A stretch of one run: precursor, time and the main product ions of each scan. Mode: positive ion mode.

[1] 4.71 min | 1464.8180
966.4632 38
967.4675 19
1080.5406 8
1464.8173 999

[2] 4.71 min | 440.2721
95.0596 36
98.9582 30
109.0767 25
154.9901 44
268.2507 162
269.2541 36
299.2470 999
300.2502 236
301.2537 25

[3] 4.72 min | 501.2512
70.0365 305
84.0177 353
86.0694 135
97.0749 149
102.0297 999
115.0627 436
136.0537 719
243.0993 187
254.2322 211
377.1390 208
385.6561 166
399.6528 182
410.1446 190
432.1609 194
450.1691 189
458.6785 212
463.1808 147
467.1864 393
467.6841 153
472.1840 260
480.6908 163
489.2011 347

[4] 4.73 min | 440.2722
85.0741 21
95.0597 33
109.0765 24
154.9903 44
268.2507 167
269.2543 40
299.2471 999
300.2511 227
301.2534 25

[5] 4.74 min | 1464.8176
115.0622 7
226.1016 14
389.1758 8
440.2710 18
948.4487 10
949.4392 13
952.4436 19
953.4529 11
966.4627 113
967.4655 54
968.4665 18
1063.5287 10
1080.5444 33
1081.5486 19
1435.8303 14
1436.8246 9
1445.8090 26
1446.8007 32
1447.8024 21
1461.8033 13
1462.8025 8
1464.8163 999

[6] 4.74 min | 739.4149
70.0356 142
84.0173 86
102.0295 290
115.0626 629
136.0536 421
198.1072 221
226.1035 999
227.1063 132
231.0825 174
254.2342 246
356.2702 211
384.2667 467
385.2697 113
389.1755 184
547.7768 275
548.2775 169
725.4167 90
725.9188 106
730.4095 102
730.9083 147
731.4123 82
739.4135 330

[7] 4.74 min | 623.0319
269.9244 43
287.9355 47
289.9320 74
290.9153 41
291.9274 41
329.9489 46
331.9435 130
351.9510 86
353.9467 44
373.9570 47
393.9641 225
413.9700 142
415.9661 141
455.9818 198
457.9783 65
475.9890 227
477.9852 373
478.9847 39
540.0036 999
541.0069 89
558.0151 336
623.0316 861

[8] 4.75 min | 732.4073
70.0361 224
84.0170 155
86.0691 163
101.0455 114
102.0296 468
115.0625 891
136.0537 832
141.0810 124
198.1063 208
226.1035 999
231.0836 156
249.1460 172
254.2338 293
297.1451 151
302.1237 137
356.2713 234
384.2671 454
385.2710 126
389.1751 176
540.7679 180
541.2701 122
732.4067 325

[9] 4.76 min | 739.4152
70.0360 145
102.0296 350
115.0626 668
136.0538 591
198.1066 196
226.1035 999
231.0824 177
249.1454 141
268.2515 211
370.2872 226
384.2668 191
389.1748 167
398.2834 468
399.2863 120
540.7689 210
541.2698 185
725.4156 116
725.9179 125
730.4084 188
730.9073 270
731.4075 134
739.4140 666

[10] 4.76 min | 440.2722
91.0255 51
93.0438 47
95.0599 58
105.0454 84
117.0455 47
119.0626 72
131.0646 83
143.0636 90
145.0802 155
147.0957 49
157.0822 59
159.0972 56
171.0982 82
183.0979 62
185.1124 56
195.0999 47
223.1334 42
268.2514 178
269.2569 49
281.1983 42
299.2470 999
300.2504 272

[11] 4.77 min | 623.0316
269.9250 52
289.9316 71
290.9171 47
291.9285 38
329.9492 41
331.9442 125
333.9401 40
351.9515 94
353.9474 43
373.9572 40
393.9641 228
395.9612 42
413.9719 144
415.9675 145
455.9833 205
457.9790 58
475.9897 220
477.9856 391
540.0047 999
541.0052 91
558.0157 331
623.0319 918

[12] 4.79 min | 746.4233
70.0359 126
102.0295 317
115.0627 555
136.0536 340
198.1068 249
226.1037 999
227.1068 153
231.0831 189
254.2351 270
356.2715 258
384.2677 482
385.2707 128
389.1754 215
554.7847 377
555.2861 267
620.3085 120
732.4261 144
732.9261 151
737.4182 155
737.9171 209
738.4175 120
746.4229 490

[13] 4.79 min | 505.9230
70.0350 140
84.0171 370
97.0747 218
102.0295 999
115.0629 376
136.0541 591
226.1036 145
268.2491 181
299.2477 891
421.6630 150
432.1617 170
458.1822 143
463.1766 177
467.1891 302
467.6917 199
480.6913 294
481.1978 207
489.2028 211
494.7019 168
502.7018 343
503.2045 280
503.7064 155

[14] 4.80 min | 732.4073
70.0364 231
84.0166 136
86.0686 188
101.0449 145
102.0301 305
115.0625 787
136.0534 656
169.0781 132
198.1071 195
226.1031 999
231.0838 167
249.1451 230
254.2340 250
356.2718 210
384.2677 479
389.1777 158
398.2825 114
540.7685 152
541.2700 117
620.3111 118
723.9007 120
732.4094 235

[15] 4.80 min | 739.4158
70.0360 202
84.0172 130
86.0693 167
102.0296 424
115.0625 848
136.0538 753
198.1071 229
226.1040 999
227.1062 145
231.0831 203
249.1461 170
268.2512 334
370.2878 298
389.1749 181
398.2837 584
399.2866 166
540.7692 275
541.2706 219
730.4096 180
730.9083 228
731.4092 158
739.4149 575

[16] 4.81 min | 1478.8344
115.0629 7
226.1026 7
389.1754 8
938.4716 7
948.4532 7
949.4389 14
950.4456 8
966.4631 115
967.4659 60
968.4702 16
994.4962 8
1080.5428 32
1081.5459 17
1082.5503 7
1449.8322 9
1459.8182 19
1460.8086 23
1461.8137 16
1463.8174 17
1464.8234 14
1465.8201 7
1478.8337 999

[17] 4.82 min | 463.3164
93.0435 400
105.0449 775
107.0611 507
119.0621 703
131.0630 687
133.0786 531
143.0640 694
145.0800 999
147.0955 460
155.0647 406
157.0809 766
159.0969 581
169.0822 454
171.0975 538
173.1138 327
183.0986 534
185.1144 456
195.0993 383
197.1152 523
199.1307 345
209.1167 321
211.1312 382

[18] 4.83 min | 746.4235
70.0360 148
102.0296 311
115.0627 571
136.0538 352
198.1069 241
226.1037 999
227.1063 135
231.0826 185
254.2348 228
356.2709 198
384.2677 351
385.2708 96
389.1752 200
554.7856 255
555.2860 203
620.3085 103
696.8885 95
732.4253 125
732.9272 121
737.4174 127
737.9165 143
746.4227 354

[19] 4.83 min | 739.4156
70.0358 161
86.0693 172
102.0293 367
115.0625 735
136.0537 720
198.1058 206
226.1036 999
227.1062 119
231.0823 208
249.1465 154
268.2506 323
297.1451 129
370.2872 286
389.1758 178
398.2834 559
399.2862 143
540.7690 235
541.2723 182
620.3071 122
730.4079 137
730.9085 174
739.4138 398

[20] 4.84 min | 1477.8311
485.2988 7
583.2767 9
599.2423 5
966.4664 45
967.4673 22
968.4635 8
994.4976 6
1080.5411 8
1459.8312 6
1460.8198 6
1461.8408 8
1462.8579 8
1463.8213 22
1464.8197 24
1465.8236 12
1475.8362 10
1477.8304 999

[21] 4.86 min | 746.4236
70.0359 178
102.0296 322
115.0625 590
136.0537 442
198.1069 252
226.1036 999
227.1058 137
231.0832 184
254.2345 161
268.2505 135
356.2715 147
384.2672 221
389.1754 197
398.2829 220
547.7772 125
548.2775 119
554.7845 158
555.2865 124
732.4247 110
737.4165 119
737.9188 140
746.4222 354

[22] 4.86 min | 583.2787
371.2252 36
441.3069 86
442.3098 41
467.2896 31
483.2807 144
484.2833 33
485.2989 999
486.3018 441
487.3041 60

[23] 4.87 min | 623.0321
269.9242 42
289.9319 62
290.9161 41
329.9490 40
331.9444 120
351.9518 77
353.9466 44
373.9556 43
393.9641 218
395.9597 39
413.9702 136
415.9667 137
455.9829 193
457.9789 62
475.9897 210
477.9852 373
478.9848 42
540.0042 999
541.0072 105
558.0151 321
623.0312 962

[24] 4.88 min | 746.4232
70.0357 143
84.0167 111
86.0695 108
102.0296 355
115.0624 653
136.0536 480
198.1064 272
226.1037 999
227.1065 141
231.0836 224
249.1464 125
268.2514 214
370.2873 175
384.2664 123
389.1744 193
398.2838 314
547.7769 178
548.2781 134
554.7850 116
737.4172 123
737.9156 125
746.4231 289

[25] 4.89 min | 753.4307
70.0361 127
102.0297 300
115.0625 522
136.0537 362
198.1068 241
226.1035 999
227.1064 140
231.0827 195
268.2511 299
370.2876 248
389.1754 203
398.2833 518
399.2865 125
554.7850 407
555.2861 286
555.7882 118
739.4333 159
739.9350 150
744.4255 153
744.9249 188
745.4227 114
753.4310 517

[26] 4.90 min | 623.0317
269.9239 43
287.9361 41
289.9322 66
290.9156 48
311.9373 41
331.9438 117
333.9405 39
351.9519 86
353.9477 41
393.9631 220
395.9593 40
413.9710 141
415.9661 136
455.9829 193
457.9785 59
475.9897 229
477.9847 372
478.9847 45
540.0033 999
541.0046 96
558.0145 322
623.0314 959

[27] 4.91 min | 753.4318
70.0360 157
102.0297 299
115.0626 580
136.0539 339
198.1069 232
226.1037 999
227.1062 131
231.0829 197
268.2512 255
370.2878 231
389.1750 214
398.2837 451
399.2869 116
554.7852 345
555.2871 267
620.3084 131
739.4341 127
739.9342 127
744.4246 135
744.9246 173
745.4249 106
753.4306 429

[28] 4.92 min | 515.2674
70.0355 209
84.0171 433
86.0697 153
102.0296 999
115.0627 402
136.0537 587
391.1555 159
413.6711 235
424.1642 224
446.1721 164
464.1832 171
464.6847 152
472.6933 228
473.1894 166
481.2060 412
481.7089 235
494.2117 158
494.7065 360
495.2054 186
502.7214 220
503.2191 307
503.7190 243

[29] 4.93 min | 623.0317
125.9685 39
269.9237 39
287.9357 37
289.9313 65
291.9276 38
331.9448 121
333.9404 42
351.9527 78
353.9476 47
373.9568 44
393.9637 230
395.9601 39
413.9714 133
415.9659 137
455.9828 194
457.9791 65
475.9904 228
477.9851 358
540.0039 999
541.0067 92
558.0145 318
623.0313 910

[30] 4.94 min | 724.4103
70.0359 128
86.0690 169
102.0296 439
115.0625 999
136.0537 820
141.0803 120
198.1066 232
226.1036 939
227.1065 137
231.0827 211
249.1455 177
297.1448 125
302.1245 119
368.2719 568
369.2759 140
389.1752 139
482.3564 140
540.7697 239
541.2693 184
620.3084 154
637.3354 125
724.4111 249

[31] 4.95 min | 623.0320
125.9684 40
287.9356 44
289.9325 66
290.9161 38
329.9482 41
331.9446 123
333.9403 38
351.9516 89
353.9476 47
373.9568 50
393.9644 228
413.9711 154
415.9660 142
455.9826 199
457.9797 64
475.9893 232
477.9858 373
478.9824 38
540.0037 999
541.0063 96
558.0149 328
623.0317 944

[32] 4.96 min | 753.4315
70.0356 151
102.0296 332
115.0625 599
136.0536 363
198.1068 227
226.1033 999
227.1060 157
231.0825 203
249.1466 95
268.2510 244
370.2881 206
389.1742 200
398.2833 403
399.2865 113
554.7850 278
555.2856 232
588.8494 96
620.3085 108
637.3348 96
739.9349 103
744.9240 115
753.4288 299

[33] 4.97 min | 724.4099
70.0354 198
84.0170 127
86.0696 187
102.0295 469
115.0627 948
136.0537 817
141.0808 110
169.0785 106
198.1071 197
226.1038 999
227.1071 140
231.0829 189
249.1455 155
302.1263 144
368.2719 507
369.2752 116
389.1769 150
482.3552 126
540.7692 184
541.2674 147
620.3093 109
724.4083 228

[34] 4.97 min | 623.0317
125.9689 36
269.9253 45
287.9353 37
289.9321 67
290.9158 42
291.9267 46
331.9445 125
351.9516 73
353.9485 43
373.9567 45
393.9638 225
413.9709 153
415.9675 137
455.9837 209
457.9788 65
475.9896 210
477.9854 373
540.0042 999
541.0067 80
558.0146 336
623.0311 918

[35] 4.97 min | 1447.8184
115.0613 16
389.1787 15
460.2120 11
765.4059 13
765.9009 16
772.4100 21
772.9004 10
938.4655 18
949.4389 28
966.4700 110
967.4668 58
968.4680 14
1080.5356 34
1081.5289 12
1082.5630 15
1412.7715 11
1419.8416 13
1420.8176 12
1429.8278 27
1430.8083 29
1431.8170 11
1447.8188 999

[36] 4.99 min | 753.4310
70.0359 200
86.0690 119
102.0295 361
115.0623 599
136.0539 450
198.1074 271
226.1034 999
227.1054 108
231.0823 178
249.1470 115
268.2506 264
330.1561 95
370.2865 205
389.1752 171
398.2825 369
399.2864 100
554.7853 248
555.2841 183
620.3058 114
637.3381 92
744.4243 104
753.4307 219

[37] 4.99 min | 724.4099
70.0362 201
84.0164 175
86.0688 148
102.0295 470
115.0624 999
136.0534 742
137.0561 109
198.1069 204
203.0854 115
226.1037 961
227.1067 144
231.0833 141
249.1448 151
297.1433 112
302.1248 135
368.2710 482
369.2726 117
389.1726 138
540.7688 230
573.8381 115
620.3068 152
724.4062 192

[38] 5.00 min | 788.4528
70.0359 166
115.0624 364
136.0544 335
171.0468 132
185.1110 539
198.1077 298
226.1029 999
227.1060 116
389.1750 222
725.4228 109
730.4026 148
730.9062 163
731.4091 93
731.9086 90
738.9155 290
739.4119 302
739.9146 179
774.4473 133
774.9571 105
779.9427 167
780.4388 183
788.4500 565

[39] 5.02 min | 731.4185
70.0359 224
84.0166 132
86.0687 180
102.0292 429
115.0627 730
136.0537 702
198.1071 238
226.1031 999
227.1062 179
231.0823 165
249.1465 156
368.2719 274
382.2877 166
389.1743 145
540.7650 135
541.2664 115
547.7779 133
548.2763 102
620.3071 110
637.3350 105
644.0148 131
731.4192 199

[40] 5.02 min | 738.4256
70.0359 152
86.0690 95
102.0295 375
115.0624 592
136.0535 414
198.1067 247
226.1038 999
227.1063 148
231.0831 223
249.1459 136
368.2714 356
369.2741 90
389.1756 198
554.7845 323
555.2849 197
620.3069 105
637.3352 113
644.0126 123
724.4299 89
724.9294 101
729.9175 92
738.4239 222

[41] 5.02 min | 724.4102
70.0360 125
84.0174 165
86.0696 151
102.0296 587
115.0624 768
116.0467 91
136.0551 418
198.1052 202
203.0867 128
226.1038 999
227.1052 93
231.0829 181
249.1478 189
297.1418 91
302.1245 124
368.2709 350
384.2654 103
389.1769 129
482.3540 92
532.7586 98
540.7688 115
724.4001 101

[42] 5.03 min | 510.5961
70.0362 87
84.0172 99
102.0295 493
115.0626 999
116.0660 69
130.0270 32
136.0544 99
144.0429 41
194.9860 46
226.1043 119
268.1149 36
268.2498 309
352.2746 35
353.2551 34
370.2876 163
371.2949 51
398.2838 125
407.2191 35
480.6787 35
481.2056 41
494.7013 32
503.2115 34

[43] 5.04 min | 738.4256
70.0360 186
84.0168 111
86.0691 86
102.0297 335
115.0627 648
136.0537 388
198.1065 254
226.1034 999
227.1070 141
231.0830 185
249.1457 97
368.2713 380
369.2757 94
389.1745 175
554.7849 246
555.2859 184
555.7863 76
620.3062 110
637.3358 96
724.4262 80
724.9301 73
738.4246 183

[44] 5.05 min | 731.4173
70.0350 165
84.0168 141
86.0696 152
101.0455 101
102.0294 502
115.0624 879
136.0535 771
169.0784 107
198.1075 267
226.1033 999
227.1058 158
231.0819 259
249.1457 153
297.1445 122
382.2869 526
383.2925 132
389.1774 167
540.7671 270
541.2710 173
581.3528 100
620.3081 146
731.4174 268

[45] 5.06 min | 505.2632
84.0156 307
86.0690 113
102.0297 999
103.0322 223
115.0620 187
132.0804 115
136.0531 218
194.9861 148
197.1110 134
224.1974 133
240.2175 255
241.2224 299
313.2629 146
342.2520 118
343.2587 268
371.2509 150
391.1563 91
481.1988 121
481.7082 113
482.2071 118
494.7107 172
503.3107 359

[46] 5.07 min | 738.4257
70.0356 195
84.0171 112
86.0692 77
102.0297 413
115.0624 768
136.0538 422
198.1073 278
226.1036 999
227.1068 137
231.0830 179
249.1447 98
340.2755 75
368.2715 317
369.2763 116
389.1750 165
554.7845 213
555.2861 146
620.3110 115
637.3362 96
644.0102 113
724.4261 74
738.4258 149

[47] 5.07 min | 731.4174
84.0164 132
86.0695 169
102.0298 416
115.0624 870
136.0540 775
141.0820 134
169.0780 110
198.1070 260
226.1042 999
227.1056 126
231.0818 127
249.1474 117
302.1241 101
382.2875 420
383.2898 106
389.1778 137
496.3742 105
540.7714 216
541.2703 167
620.3083 101
722.4105 96
731.4200 198

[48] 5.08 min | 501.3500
84.0173 300
86.0692 68
102.0294 999
103.0319 72
115.0633 42
130.0269 38
132.0798 158
136.0536 75
144.0445 58
149.1105 47
197.1120 85
205.1773 68
223.1902 78
240.2187 454
241.2215 99
243.1188 73
258.2269 55
324.2425 63
342.2555 157
343.2633 45
370.2530 73
475.2021 54

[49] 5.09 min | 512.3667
70.0362 77
84.0167 122
97.0483 32
97.0768 42
102.0292 277
115.0626 999
116.0648 45
123.0937 37
135.0929 37
136.0522 82
137.0347 32
226.1022 98
237.1159 37
251.2205 54
256.2521 33
268.2491 100
283.1273 32
343.1098 34
435.1417 40
481.1977 37

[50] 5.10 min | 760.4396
70.0366 141
102.0297 335
115.0628 721
136.0534 353
198.1063 273
226.1040 999
227.1075 179
231.0828 187
282.2682 328
384.3035 204
389.1742 227
412.3005 430
413.3038 127
554.7852 317
555.2856 233
637.3387 113
746.4426 110
751.9286 127
757.4065 130
757.9003 135
758.4003 111
760.4393 256

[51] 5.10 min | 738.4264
70.0361 190
84.0165 145
86.0695 117
102.0292 278
115.0626 623
136.0536 430
198.1081 133
226.1038 999
227.1063 115
231.0831 234
249.1473 99
268.2498 103
330.1552 85
368.2709 198
389.1774 152
407.2141 78
554.7867 191
555.2833 128
620.3047 83
637.3395 103
644.0111 361
738.4244 120

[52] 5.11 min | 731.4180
70.0359 190
86.0683 125
102.0290 321
115.0626 807
136.0536 788
141.0809 135
198.1065 222
226.1040 999
231.0821 168
249.1478 186
297.1468 119
356.2667 125
382.2903 328
383.2905 125
384.2659 122
389.1726 211
407.2134 124
540.7682 215
541.2713 141
622.0283 127
644.0118 354
731.4150 139

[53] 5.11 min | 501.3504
70.0349 103
83.0582 64
84.0173 469
86.0707 106
102.0291 999
102.0682 72
115.0635 73
132.0786 153
136.0531 131
197.1103 131
223.1921 115
240.2161 373
241.2235 99
243.1229 70
283.2497 336
327.2811 281
328.2806 113
342.2485 103
370.2471 127
419.1748 56
463.1866 55
475.1988 71

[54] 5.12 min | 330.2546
60.0132 41
71.0563 35
74.0320 67
81.0421 142
83.0580 73
85.0738 45
88.0119 301
95.0594 194
102.0298 180
106.0247 999
106.0583 25
107.0295 25
109.0762 158
120.0421 196
123.0936 67
137.1109 47
148.9916 22
238.2399 26
266.2356 82
312.2412 97
312.3107 29

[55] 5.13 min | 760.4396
70.0357 175
86.0688 98
102.0295 363
115.0627 681
136.0532 360
198.1066 288
226.1041 999
227.1045 109
231.0813 208
249.1449 98
282.2664 212
384.3041 230
389.1754 260
412.3003 369
554.7845 297
555.2839 193
620.3067 161
637.3384 108
711.4070 98
746.4357 104
757.4168 108
760.4343 339

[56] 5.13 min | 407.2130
70.0374 10
130.9813 11
133.0409 14
145.0822 16
148.9904 16
202.1044 11
209.1121 10
213.0729 36
217.1042 55
218.1075 19
363.1835 171
364.1870 50
405.2025 17
405.2558 17
407.2125 999

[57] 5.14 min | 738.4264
70.0368 129
84.0163 146
102.0294 515
115.0624 999
136.0541 631
198.1067 284
203.0885 101
226.1031 891
227.1065 165
231.0816 188
249.1460 120
268.2507 134
368.2713 164
382.2856 147
389.1728 195
398.2848 169
407.2157 318
540.7659 121
547.7770 173
637.3397 101
644.0080 505
738.4223 125

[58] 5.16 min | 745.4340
70.0358 126
84.0174 96
86.0690 83
102.0296 330
115.0627 557
136.0530 354
198.1078 210
226.1033 999
227.1058 93
231.0823 207
249.1471 104
382.2865 299
383.2898 97
389.1744 175
554.7830 255
555.2859 204
620.3094 91
637.3323 96
731.9362 104
736.4225 83
737.4280 93
745.4348 192

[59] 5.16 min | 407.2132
149.1110 17
157.0766 16
164.9676 30
211.1285 19
213.0716 93
217.1043 104
363.1852 217
364.1868 82
405.1975 41
405.2473 30
407.2139 999

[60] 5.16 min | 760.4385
70.0355 192
86.0690 239
102.0300 545
115.0627 907
136.0543 628
198.1083 248
226.1032 999
227.1079 177
231.0816 221
282.2685 250
389.1718 245
412.3013 343
413.3032 147
554.7862 247
555.2855 197
557.7638 201
756.9265 303
757.4175 413
757.9304 160
758.4093 220
758.8996 162
760.4392 169

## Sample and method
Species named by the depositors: Skin microbe isolates
Instrument: impact HD
Run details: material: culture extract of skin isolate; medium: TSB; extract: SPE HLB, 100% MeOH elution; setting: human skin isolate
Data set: Human Skin Microbiome Isolates
Keywords: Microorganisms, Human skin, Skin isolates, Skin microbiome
